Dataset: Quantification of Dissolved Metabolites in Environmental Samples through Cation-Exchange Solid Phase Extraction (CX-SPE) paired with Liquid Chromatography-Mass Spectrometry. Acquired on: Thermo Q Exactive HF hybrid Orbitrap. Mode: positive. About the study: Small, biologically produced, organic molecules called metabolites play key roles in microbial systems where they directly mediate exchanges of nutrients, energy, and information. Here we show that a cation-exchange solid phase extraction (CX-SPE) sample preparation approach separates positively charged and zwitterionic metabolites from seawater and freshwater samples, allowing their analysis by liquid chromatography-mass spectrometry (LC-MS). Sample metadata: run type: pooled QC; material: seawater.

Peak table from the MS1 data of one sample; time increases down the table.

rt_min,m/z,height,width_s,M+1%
19.91,183.102,1.4e4,93,-
19.96,438.845,1.4e4,17,-
20.05,356.857,1.6e4,101,-
20.05,151.050,1.4e4,48,-
20.09,140.959,3.7e4,379,-
20.19,299.259,1.6e4,174,-
20.33,73.066,1.4e4,74,-
20.34,271.227,1.4e4,114,-
20.42,209.013,1.7e4,151,-
20.46,242.908,1.5e4,169,-
20.46,152.048,1.4e4,23,-
20.52,212.936,1.4e4,14,-
20.66,146.926,2.1e4,193,-
20.71,84.081,1.8e4,32,-
20.72,112.062,5.7e4,8,-
20.72,120.056,3.3e4,16,-
20.72,97.051,2.0e4,12,-
20.72,70.041,1.5e4,18,-
20.75,186.197,1.4e4,153,-
20.77,271.227,1.6e4,20,-
20.79,102.014,1.4e4,75,-
20.85,143.040,1.1e5,324,-
20.89,107.086,1.4e4,6,-
20.90,299.259,1.5e4,63,-
20.92,318.901,5.8e4,179,-
20.92,212.075,4.1e4,30,-
20.92,240.919,2.7e4,179,-
20.92,294.874,2.0e4,117,-
20.93,290.885,3.2e4,68,-
20.93,360.868,2.4e4,179,-
20.93,332.869,2.2e4,118,-
20.93,416.842,1.7e4,55,-
20.93,274.937,1.7e4,178,-
20.97,398.841,1.5e4,34,-
21.00,226.905,4.4e4,192,-
21.00,380.901,2.6e4,117,-
21.00,197.017,2.3e4,166,-
21.00,446.847,2.2e4,75,-
21.00,285.229,2.0e4,263,-
21.02,227.176,2.3e4,236,-
21.02,123.041,2.1e4,319,-
21.03,146.080,1.8e4,205,-
21.05,164.067,1.4e4,219,-
21.07,270.885,1.2e5,266,-
21.07,326.852,1.7e4,60,-
21.08,164.930,5.1e4,192,-
21.11,310.878,8.4e4,192,-
21.11,256.059,3.5e4,380,-
21.11,366.875,1.6e4,42,-
21.13,78.956,4.2e4,383,-
21.13,101.116,1.5e4,43,-
21.16,223.977,1.6e4,43,-
21.18,452.881,1.4e4,122,-
21.20,340.042,1.5e4,70,-
21.21,300.886,3.1e4,276,-
21.21,186.953,2.7e4,148,-
21.21,187.108,1.6e4,34,-
21.21,548.866,1.5e4,53,-
21.21,297.961,1.4e4,33,-
21.23,292.877,4.9e4,168,-
21.23,376.849,3.8e4,118,-
21.23,194.998,2.2e4,163,-
21.23,220.926,2.1e4,180,-
21.23,96.958,2.0e4,116,-
21.25,526.885,2.2e4,75,-
21.25,262.872,2.0e4,163,-
21.25,176.140,1.7e4,47,-
21.25,169.123,1.4e4,105,-
21.26,340.883,7.8e4,165,-
21.26,115.965,3.0e4,101,-
21.26,130.958,2.5e4,242,-
21.26,270.894,1.5e4,33,83
21.26,103.956,1.5e4,41,-
21.28,244.906,2.3e4,69,-
21.28,208.939,1.9e4,119,-
21.28,356.857,1.6e4,59,-
21.29,80.949,5.2e4,381,-
21.29,202.934,3.0e4,163,-
21.29,328.844,2.5e4,91,-
21.29,424.865,2.3e4,117,-
21.29,203.956,1.4e4,85,-
21.31,97.992,1.0e5,352,-
21.31,294.952,3.5e4,383,-
21.33,119.040,3.1e4,242,-
21.36,186.912,5.0e4,243,-
21.36,184.920,3.1e4,243,-
21.36,137.984,1.9e4,98,-
21.39,252.026,3.1e4,381,-
21.39,296.045,2.2e4,118,-
21.41,180.045,3.8e4,217,-
21.41,232.912,2.9e4,38,-
21.41,374.904,2.6e4,161,-
21.41,180.982,2.2e4,154,-
21.41,346.845,1.9e4,203,-
21.41,382.850,1.5e4,69,-
21.43,208.934,5.7e4,117,-
21.43,250.892,5.3e4,192,-
21.43,202.922,5.0e4,116,-
21.43,129.957,4.0e4,222,-
21.43,142.948,3.2e4,247,-
21.43,268.894,2.7e4,99,-
21.43,270.909,2.6e4,62,-
21.44,161.050,4.6e4,239,-
21.44,286.859,2.7e4,171,-
21.44,486.866,1.8e4,81,-
21.46,139.018,1.2e5,360,-
21.46,230.917,7.0e4,118,-
21.46,380.876,4.0e4,100,-
21.46,402.883,3.5e4,179,-
21.46,120.024,2.9e4,127,-
21.46,464.884,2.2e4,67,-
21.46,158.986,2.0e4,130,-
21.46,121.967,1.7e4,248,-
21.46,169.002,1.6e4,138,-
21.47,164.971,2.8e4,81,-
21.47,162.929,2.7e4,147,-
21.47,222.951,2.2e4,82,-
21.47,165.991,1.5e4,132,-
21.47,190.061,1.4e4,246,-
21.47,308.886,1.4e4,30,-
21.49,157.029,1.7e4,17,-
21.52,144.077,1.1e5,4,-
21.52,96.081,1.1e5,4,-
21.52,129.103,1.1e5,4,-
21.52,123.092,6.3e4,4,-
